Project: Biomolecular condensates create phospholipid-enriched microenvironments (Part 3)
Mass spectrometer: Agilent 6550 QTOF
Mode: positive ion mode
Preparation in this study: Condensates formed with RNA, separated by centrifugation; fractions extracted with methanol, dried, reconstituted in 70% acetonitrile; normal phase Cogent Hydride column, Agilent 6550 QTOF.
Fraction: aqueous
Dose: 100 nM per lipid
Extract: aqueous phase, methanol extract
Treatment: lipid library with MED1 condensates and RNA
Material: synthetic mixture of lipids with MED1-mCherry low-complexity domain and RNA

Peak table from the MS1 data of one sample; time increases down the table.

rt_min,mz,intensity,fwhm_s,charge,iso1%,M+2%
19.46,328.212,1.0e4,120,-,-,-
19.46,269.173,7.3e3,15,-,-,-
19.50,249.184,8.3e3,37,-,-,-
19.56,323.185,8.1e3,22,-,-,-
19.61,318.088,9.0e3,40,-,-,-
19.63,169.086,8.0e3,10,-,-,-
19.68,249.109,1.1e4,108,-,-,-
19.96,385.091,1.6e4,244,-,-,-
20.01,328.212,8.6e3,5,-,-,-
20.29,149.060,1.1e4,8,-,-,-
20.41,238.224,1.1e4,34,-,-,-
20.42,267.123,1.2e4,179,-,-,-
20.57,249.108,9.8e3,7,-,-,-
20.67,249.221,1.1e4,258,-,-,-
20.82,149.059,1.0e4,19,-,-,-
20.84,171.135,9.3e3,8,-,-,-
20.92,309.043,1.0e4,12,-,-,-
20.95,239.163,1.0e4,25,-,-,-
21.05,169.085,1.0e4,18,-,-,-
21.07,265.252,9.3e3,5,-,-,-
21.12,327.211,9.9e3,10,-,-,-
21.17,299.162,9.5e3,8,-,-,-
21.23,379.182,1.7e4,106,-,-,-
21.23,461.358,1.5e4,241,-,-,-
21.33,367.171,2.0e4,154,-,-,-
21.37,249.107,1.0e4,8,-,-,-
21.38,238.224,1.2e4,47,-,-,-
21.45,381.238,1.2e4,69,-,-,-
21.55,149.059,1.1e4,11,-,-,-
21.76,138.091,1.7e4,308,-,-,-
21.78,238.224,1.2e4,17,-,-,-
21.78,381.238,1.1e4,15,-,-,-
21.80,346.009,3.2e4,99,-,-,-
21.88,165.054,1.2e4,13,-,-,-
21.91,171.134,1.2e4,40,-,-,-
21.91,249.220,1.1e4,10,-,-,-
22.05,238.224,1.4e4,44,-,-,-
22.13,427.281,1.3e4,243,-,-,-
22.16,149.059,1.2e4,7,-,-,-
22.19,323.134,3.4e4,343,-,-,-
22.24,132.065,2.0e4,331,-,-,-
22.48,513.945,1.7e4,160,-,-,-
22.66,149.059,1.4e4,14,-,-,-
22.67,279.195,1.4e4,12,-,-,-
22.72,347.182,1.4e4,11,-,-,-
22.87,171.133,1.7e4,67,-,-,-
22.92,306.129,2.8e4,305,-,-,-
22.92,399.249,2.2e4,429,-,-,-
22.94,371.249,3.8e4,442,-,-,-
22.94,209.153,1.6e4,314,-,-,-
22.99,328.212,1.3e4,30,-,-,-
23.00,353.239,2.8e4,341,-,-,-
23.02,318.938,4.4e4,154,-,-,-
23.02,269.139,1.6e4,312,-,-,-
23.04,149.058,1.7e4,18,-,-,-
23.05,169.085,3.0e4,66,-,-,-
23.05,236.171,2.2e4,69,-,-,-
23.05,155.069,1.3e4,10,-,-,-
23.07,115.038,1.5e4,13,-,-,-
23.10,197.153,2.2e4,204,-,-,-
23.10,332.953,1.5e4,9,-,-,-
23.12,177.087,1.7e4,26,-,-,-
23.14,267.122,1.5e4,80,-,-,-
23.15,279.159,3.0e4,402,-,-,-
23.17,138.091,1.4e4,7,-,-,-
23.22,222.120,4.8e4,240,-,-,-
23.22,278.184,4.7e4,61,-,-,-
23.24,165.051,1.9e4,11,-,-,-
23.25,302.196,4.0e4,308,-,-,-
23.25,327.998,3.6e4,138,-,-,-
23.27,239.162,2.1e4,164,-,-,-
23.29,312.986,2.8e4,144,-,-,-
23.29,306.126,2.7e4,11,-,-,-
23.29,253.140,2.7e4,11,-,-,-
23.30,236.005,1.6e4,20,-,-,-
23.35,165.087,2.2e4,11,-,-,-
23.37,367.222,2.6e4,352,-,-,-
23.43,236.005,1.7e4,30,-,-,-
23.45,357.989,1.7e4,147,-,-,-
23.47,249.183,1.5e4,52,-,-,-
23.53,149.058,1.5e4,13,-,-,-
23.60,162.098,1.7e4,9,-,-,-
23.75,310.234,4.1e4,124,-,-,-
23.80,310.121,3.0e4,291,-,-,-
23.86,249.107,3.0e4,119,-,-,-
23.90,160.059,4.4e4,109,-,-,-
24.06,267.157,1.3e4,5,-,-,-
24.10,224.127,2.5e4,122,-,-,-
24.23,236.004,1.4e4,13,-,-,-
24.44,295.102,3.0e4,78,-,-,-
24.48,265.178,2.6e4,122,-,-,-
24.49,327.205,1.4e4,24,-,-,-
24.49,323.184,1.1e4,9,-,-,-
24.66,255.122,1.9e4,144,-,-,-
24.68,346.005,2.2e4,9,-,-,-
24.68,132.061,1.4e4,9,-,-,-
24.68,177.083,1.4e4,9,-,-,-
24.68,163.034,1.3e4,9,-,-,-
24.68,137.055,1.2e4,9,-,-,-
24.69,238.139,3.7e4,9,-,-,-
24.69,291.190,2.6e4,9,-,-,-
24.69,238.220,1.8e4,9,-,-,-
24.69,107.044,1.1e4,9,-,-,-
24.71,291.262,1.2e4,14,-,-,-
24.72,209.185,5.0e4,9,-,-,-
24.72,115.034,1.8e4,9,-,-,-
24.74,187.092,9.4e3,9,-,-,-
24.76,367.171,1.3e4,46,-,-,-
24.84,279.187,2.0e4,15,-,-,-
24.91,163.037,1.4e4,68,-,-,-
24.91,341.197,1.1e4,56,-,-,-
24.91,253.214,7.4e3,43,-,-,-
24.92,209.152,2.1e4,144,-,-,-
24.92,204.112,1.9e4,114,-,-,-
24.94,240.959,7.0e3,7,-,-,-
24.97,317.082,1.9e4,58,-,-,-
24.97,227.158,1.4e4,60,-,-,-
24.97,220.140,1.1e4,54,-,-,-
24.97,261.107,7.9e3,23,-,-,-
24.97,254.145,7.0e3,40,-,-,-
24.99,323.184,1.3e4,52,-,-,-
24.99,358.222,8.6e3,40,-,-,-
25.00,149.058,1.8e4,113,-,-,-
25.00,181.048,1.1e4,45,-,-,-
25.02,328.211,1.6e4,107,-,-,-
25.02,279.267,8.8e3,43,-,-,-
25.02,275.164,7.4e3,24,-,-,-
25.04,187.095,1.1e4,49,-,-,-
25.04,339.221,5.9e3,19,-,-,-
25.05,209.116,3.8e4,422,-,-,-
25.05,259.199,1.4e4,33,-,-,-
25.05,107.047,1.3e4,58,-,-,-
25.05,275.234,6.6e3,37,-,-,-
25.05,211.130,5.8e3,22,-,-,-
25.05,211.166,5.6e3,11,-,-,-
25.05,239.231,5.4e3,34,-,-,-
25.07,238.142,4.3e4,144,-,-,-
25.07,238.223,2.4e4,169,-,-,-
25.07,296.217,2.2e4,175,-,-,-
25.07,162.098,1.9e4,114,-,-,-
25.07,245.187,1.1e4,40,-,-,-
25.07,179.069,9.4e3,45,-,-,-
25.07,345.112,7.0e3,12,-,-,-
25.07,201.111,6.0e3,32,-,-,-
25.07,332.101,5.2e3,12,-,-,-
25.09,149.022,3.4e4,296,-,-,-
25.09,291.194,3.1e4,185,-,-,-
25.09,224.207,3.0e4,209,-,-,-
25.09,258.174,7.3e3,41,-,-,-
25.09,233.153,5.3e3,31,-,-,-
25.11,249.183,1.9e4,116,-,-,-
25.11,327.210,1.6e4,56,-,-,-
25.11,255.231,1.3e4,66,-,-,-
25.11,255.157,1.1e4,60,-,-,-
25.11,261.240,1.0e4,47,-,-,-
25.11,205.157,9.6e3,46,-,-,-
25.11,334.169,9.2e3,27,-,-,-
25.11,261.219,7.4e3,39,-,-,-
25.11,219.102,7.0e3,7,-,-,-
25.11,305.265,4.9e3,9,-,-,-
25.12,169.084,4.1e4,144,-,-,-
25.12,263.235,2.4e4,180,-,-,-
25.12,137.058,1.3e4,68,-,-,-
25.12,183.100,9.5e3,47,-,-,-
25.12,153.089,9.1e3,46,-,-,-
25.12,328.109,7.3e3,13,-,-,-
25.12,227.126,6.9e3,40,-,-,-
25.14,238.114,2.8e4,131,-,-,-
25.14,249.219,1.8e4,94,-,-,-
25.14,227.199,1.3e4,61,-,-,-
25.14,340.212,8.6e3,36,-,-,-
25.14,317.170,6.5e3,26,-,-,-
25.14,247.204,6.1e3,38,-,-,-
25.14,163.109,6.0e3,33,-,-,-
25.14,233.186,5.4e3,6,-,-,-
25.14,278.261,5.3e3,26,-,-,-
25.15,347.181,4.1e4,37,1,22,-
25.15,115.037,2.3e4,144,-,-,-
25.15,269.137,2.0e4,142,-,-,-
25.15,267.122,1.8e4,135,-,-,-
25.15,205.084,1.3e4,54,-,-,-
25.15,163.073,1.2e4,57,-,-,-
25.15,267.193,9.3e3,53,-,-,-
25.15,265.212,7.8e3,25,-,-,-
25.15,313.144,7.6e3,34,-,-,-
25.15,248.133,7.5e3,17,-,-,-
25.15,104.990,6.7e3,21,-,-,-
25.15,279.228,6.3e3,38,-,-,-
25.15,251.127,5.8e3,29,-,-,-
25.15,217.120,5.3e3,19,-,-,-
25.15,299.228,4.6e3,15,-,-,-
25.15,297.277,4.6e3,25,-,-,-
25.17,165.053,2.4e4,198,-,-,-
25.17,209.078,1.6e4,37,-,-,-
25.17,291.264,1.4e4,46,-,-,-
25.17,313.194,1.2e4,50,1,30,-
25.17,241.214,1.2e4,66,-,-,-
25.17,285.169,1.1e4,58,-,-,-
25.17,280.162,1.0e4,43,-,-,-
25.17,275.255,6.7e3,34,-,-,-
